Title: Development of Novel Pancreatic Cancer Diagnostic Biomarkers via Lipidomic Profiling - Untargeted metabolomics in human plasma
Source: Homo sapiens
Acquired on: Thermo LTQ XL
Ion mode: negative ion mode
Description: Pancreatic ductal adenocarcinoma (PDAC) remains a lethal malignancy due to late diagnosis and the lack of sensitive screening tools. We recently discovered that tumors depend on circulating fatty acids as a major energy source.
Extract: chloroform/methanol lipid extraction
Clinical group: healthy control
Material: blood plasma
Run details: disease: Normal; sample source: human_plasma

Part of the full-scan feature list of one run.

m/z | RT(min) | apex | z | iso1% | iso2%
554.3 | 4.31 | 1.1e5 | - | - | -
325.3 | 4.31 | 1.0e5 | - | - | -
187.1 | 4.31 | 8.6e4 | - | - | -
201.1 | 4.31 | 7.8e4 | - | - | -
465.3 | 4.32 | 1.0e5 | - | - | -
339.3 | 4.32 | 8.1e4 | - | - | -
353.3 | 4.33 | 7.0e4 | - | - | -
103.0 | 4.33 | 7.0e4 | - | - | -
363.2 | 4.39 | 9.0e5 | 1 | 23 | -
365.2 | 4.39 | 2.9e5 | - | - | -
395.2 | 4.39 | 1.3e5 | - | - | -
327.2 | 4.40 | 2.4e6 | 1 | 25 | -
283.2 | 4.40 | 1.3e5 | - | - | -
659.5 | 4.42 | 1.2e5 | - | - | -
479.4 | 4.42 | 1.1e5 | - | - | -
229.2 | 4.43 | 6.4e4 | - | - | -
303.2 | 4.44 | 5.6e5 | 1 | 21 | -
349.3 | 4.47 | 4.1e5 | - | - | -
351.3 | 4.47 | 1.2e5 | - | - | -
181.0 | 4.47 | 6.8e4 | - | - | -
341.3 | 4.48 | 3.5e5 | - | - | -
359.3 | 4.48 | 1.3e5 | - | - | -
391.3 | 4.49 | 4.7e5 | - | - | -
393.3 | 4.49 | 1.4e5 | - | - | -
313.3 | 4.50 | 3.5e5 | - | - | -
299.3 | 4.50 | 3.1e5 | - | - | -
325.3 | 4.50 | 1.0e5 | - | - | -
279.2 | 4.51 | 7.0e5 | 1 | 18 | -
341.3 | 4.52 | 4.3e5 | 1 | 21 | -
367.3 | 4.52 | 8.5e4 | - | - | -
480.3 | 4.53 | 1.9e5 | - | - | -
91.0 | 4.53 | 9.5e4 | - | - | -
257.2 | 4.53 | 8.7e4 | - | - | -
329.2 | 4.54 | 1.9e5 | - | - | -
568.4 | 4.55 | 9.9e5 | 1 | 29 | -
250.1 | 4.56 | 7.1e4 | - | - | -
465.3 | 4.61 | 1.4e6 | 1 | 30 | -
173.1 | 4.61 | 1.2e5 | - | - | -
229.2 | 4.61 | 9.1e4 | - | - | -
187.1 | 4.61 | 8.3e4 | - | - | -
493.4 | 4.61 | 8.2e4 | - | - | -
215.2 | 4.61 | 6.2e4 | - | - | -
201.1 | 4.62 | 8.0e4 | - | - | -
243.2 | 4.64 | 7.8e4 | - | - | -
329.2 | 4.66 | 7.4e4 | - | - | -
187.1 | 4.66 | 7.6e4 | - | - | -
479.3 | 4.68 | 8.7e4 | - | - | -
299.3 | 4.69 | 3.6e5 | 1 | 20 | -
369.3 | 4.71 | 1.7e5 | - | - | -
355.3 | 4.72 | 3.2e5 | - | - | -
327.3 | 4.74 | 4.2e5 | - | - | -
313.3 | 4.74 | 2.0e5 | - | - | -
596.3 | 4.74 | 1.6e5 | - | - | -
297.2 | 4.74 | 1.2e5 | - | - | -
464.3 | 4.74 | 1.2e5 | - | - | -
255.2 | 4.76 | 3.1e5 | - | - | -
327.3 | 4.77 | 5.2e5 | 1 | 21 | -
355.3 | 4.77 | 4.7e5 | 1 | 22 | -
341.3 | 4.77 | 4.3e5 | - | - | -
353.3 | 4.77 | 1.5e5 | - | - | -
367.3 | 4.77 | 1.2e5 | - | - | -
339.3 | 4.77 | 1.2e5 | - | - | -
181.0 | 4.77 | 1.1e5 | - | - | -
271.2 | 4.77 | 9.3e4 | - | - | -
325.3 | 4.78 | 6.3e5 | 1 | 23 | -
369.3 | 4.83 | 3.8e5 | - | - | -
317.2 | 4.83 | 2.6e5 | - | - | -
331.3 | 4.83 | 1.3e5 | - | - | -
381.3 | 4.83 | 1.2e5 | - | - | -
342.3 | 4.83 | 9.7e4 | - | - | -
493.3 | 4.83 | 9.6e4 | - | - | -
281.2 | 4.83 | 1.2e6 | 1 | 19 | -
113.0 | 4.84 | 6.3e5 | - | - | -
383.3 | 4.84 | 2.1e5 | - | - | -
297.2 | 4.84 | 1.9e5 | - | - | -
395.4 | 4.84 | 9.6e4 | - | - | -
334.3 | 4.86 | 1.3e5 | - | - | -
293.2 | 4.88 | 2.2e5 | - | - | -
393.3 | 4.88 | 1.5e5 | - | - | -
243.2 | 4.90 | 6.5e4 | - | - | -
229.2 | 4.91 | 1.0e5 | - | - | -
201.1 | 4.91 | 8.6e4 | - | - | -
215.2 | 4.91 | 6.9e4 | - | - | -
377.3 | 4.97 | 5.6e5 | 1 | 20 | 30
387.3 | 4.97 | 1.7e5 | - | - | -
564.3 | 5.01 | 2.7e5 | 1 | 35 | -
346.2 | 5.01 | 2.5e5 | - | - | -
339.3 | 5.04 | 7.0e4 | - | - | -
465.3 | 5.04 | 5.8e4 | - | - | -
215.2 | 5.14 | 6.2e4 | - | - | -
173.1 | 5.17 | 1.4e5 | - | - | -
187.1 | 5.17 | 9.1e4 | - | - | -
201.1 | 5.17 | 8.1e4 | - | - | -
145.1 | 5.17 | 4.6e4 | - | - | -
243.2 | 5.18 | 7.3e4 | - | - | -
215.2 | 5.18 | 5.9e4 | - | - | -
159.1 | 5.19 | 4.8e4 | - | - | -
250.1 | 5.21 | 7.0e4 | - | - | -
117.0 | 5.24 | 5.4e4 | - | - | -
283.3 | 5.30 | 4.9e5 | 1 | 20 | -
397.4 | 5.30 | 2.3e5 | - | - | -
329.3 | 5.30 | 1.1e5 | - | - | -
367.3 | 5.30 | 7.9e4 | - | - | -
367.3 | 5.31 | 8.8e4 | - | - | -
425.4 | 5.33 | 8.2e4 | - | - | -
353.3 | 5.34 | 1.5e6 | 1 | 23 | -
383.4 | 5.34 | 2.6e5 | - | - | -
372.3 | 5.34 | 2.4e5 | - | - | -
411.4 | 5.34 | 1.7e5 | - | - | -
381.3 | 5.34 | 1.1e5 | - | - | -
409.4 | 5.34 | 7.4e4 | - | - | -
309.3 | 5.35 | 1.5e5 | - | - | -
271.2 | 5.35 | 1.0e5 | - | - | -
243.2 | 5.35 | 1.0e5 | - | - | -
117.0 | 5.36 | 7.6e4 | - | - | -
285.2 | 5.37 | 1.1e5 | - | - | -
229.2 | 5.38 | 1.2e5 | - | - | -
257.2 | 5.38 | 1.1e5 | - | - | -
243.2 | 5.38 | 1.1e5 | - | - | -
215.2 | 5.38 | 9.9e4 | - | - | -
201.1 | 5.40 | 1.1e5 | - | - | -
187.1 | 5.41 | 1.2e5 | - | - | -
321.3 | 5.42 | 2.5e5 | - | - | -
173.1 | 5.42 | 1.7e5 | - | - | -
425.4 | 5.43 | 6.5e4 | - | - | -
187.1 | 5.45 | 1.2e5 | - | - | -
117.0 | 5.45 | 7.0e4 | - | - | -
405.3 | 5.49 | 8.2e4 | - | - | -
139.0 | 5.49 | 6.7e4 | - | - | -
419.3 | 5.49 | 6.3e4 | - | - | -
391.3 | 5.49 | 4.5e4 | - | - | -
433.3 | 5.50 | 7.1e4 | - | - | -
447.4 | 5.50 | 6.1e4 | - | - | -
165.0 | 5.51 | 5.4e4 | - | - | -
885.5 | 5.56 | 9.0e4 | 1 | 51 | -
499.4 | 5.78 | 4.0e4 | - | - | -
117.0 | 5.80 | 4.8e4 | - | - | -
381.3 | 5.81 | 3.8e4 | - | - | -
425.4 | 5.83 | 4.8e4 | - | - | -
313.3 | 5.89 | 4.2e4 | - | - | -
293.2 | 5.89 | 3.8e4 | - | - | -
159.1 | 5.89 | 3.5e4 | - | - | -
229.2 | 5.93 | 7.1e4 | - | - | -
285.2 | 5.94 | 5.7e4 | - | - | -
215.2 | 5.94 | 5.5e4 | - | - | -
341.3 | 5.94 | 3.6e4 | - | - | -
355.3 | 5.98 | 3.6e4 | - | - | -
173.1 | 5.99 | 1.1e5 | - | - | -
439.4 | 5.99 | 3.2e4 | - | - | -
719.5 | 6.04 | 1.2e5 | 1 | 40 | -
201.1 | 6.04 | 7.1e4 | - | - | -
215.1 | 6.07 | 5.2e4 | - | - | -
643.6 | 6.07 | 4.8e4 | - | - | -
201.1 | 6.09 | 6.4e4 | - | - | -
369.3 | 6.09 | 3.3e4 | - | - | -
138.0 | 6.09 | 2.8e4 | - | - | -
173.1 | 6.10 | 1.2e5 | - | - | -
213.0 | 6.14 | 2.8e4 | - | - | -
745.5 | 6.15 | 1.3e5 | 1 | 40 | -
173.1 | 6.25 | 1.4e5 | - | - | -
187.1 | 6.25 | 8.5e4 | - | - | -
229.2 | 6.25 | 8.0e4 | - | - | -
201.1 | 6.25 | 7.7e4 | - | - | -
243.2 | 6.25 | 6.9e4 | - | - | -
257.2 | 6.25 | 6.6e4 | - | - | -
327.3 | 6.25 | 3.9e4 | - | - | -
355.3 | 6.25 | 2.8e4 | - | - | -
215.2 | 6.26 | 5.9e4 | - | - | -
173.1 | 6.35 | 1.3e5 | - | - | -
229.2 | 6.35 | 7.2e4 | - | - | -
733.5 | 6.36 | 4.1e4 | - | - | -
215.2 | 6.40 | 5.1e4 | - | - | -
173.1 | 6.45 | 1.2e5 | - | - | -
145.1 | 6.45 | 5.3e4 | - | - | -
383.4 | 6.45 | 3.2e4 | - | - | -
159.1 | 6.47 | 5.0e4 | - | - | -
138.0 | 6.47 | 3.7e4 | - | - | -
213.0 | 6.47 | 3.2e4 | - | - | -
824.5 | 6.54 | 9.2e4 | 1 | 49 | -
800.5 | 6.64 | 2.6e4 | - | - | -
747.6 | 6.71 | 2.7e5 | 1 | 47 | 12
737.5 | 6.71 | 1.4e4 | - | - | -
115.8 | 6.72 | 9.5e3 | - | - | -
850.6 | 6.83 | 7.2e4 | 1 | 52 | 14
773.6 | 6.89 | 1.7e4 | - | - | -
187.1 | 6.90 | 2.6e4 | - | - | -
776.5 | 6.90 | 1.9e4 | - | - | -
582.5 | 6.94 | 1.5e4 | - | - | -
826.6 | 6.97 | 9.8e4 | 1 | 48 | 14
802.6 | 7.12 | 1.4e5 | 1 | 44 | 12
251.1 | 7.16 | 1.8e4 | - | - | -
250.1 | 7.20 | 1.3e5 | - | - | -
828.6 | 7.22 | 3.3e4 | - | - | -
173.1 | 7.25 | 6.5e4 | - | - | -
187.1 | 7.25 | 4.0e4 | - | - | -
229.2 | 7.25 | 3.6e4 | - | - | -
201.1 | 7.25 | 3.4e4 | - | - | -
145.1 | 7.25 | 3.0e4 | - | - | -
215.2 | 7.25 | 2.8e4 | - | - | -
285.2 | 7.25 | 2.6e4 | - | - | -
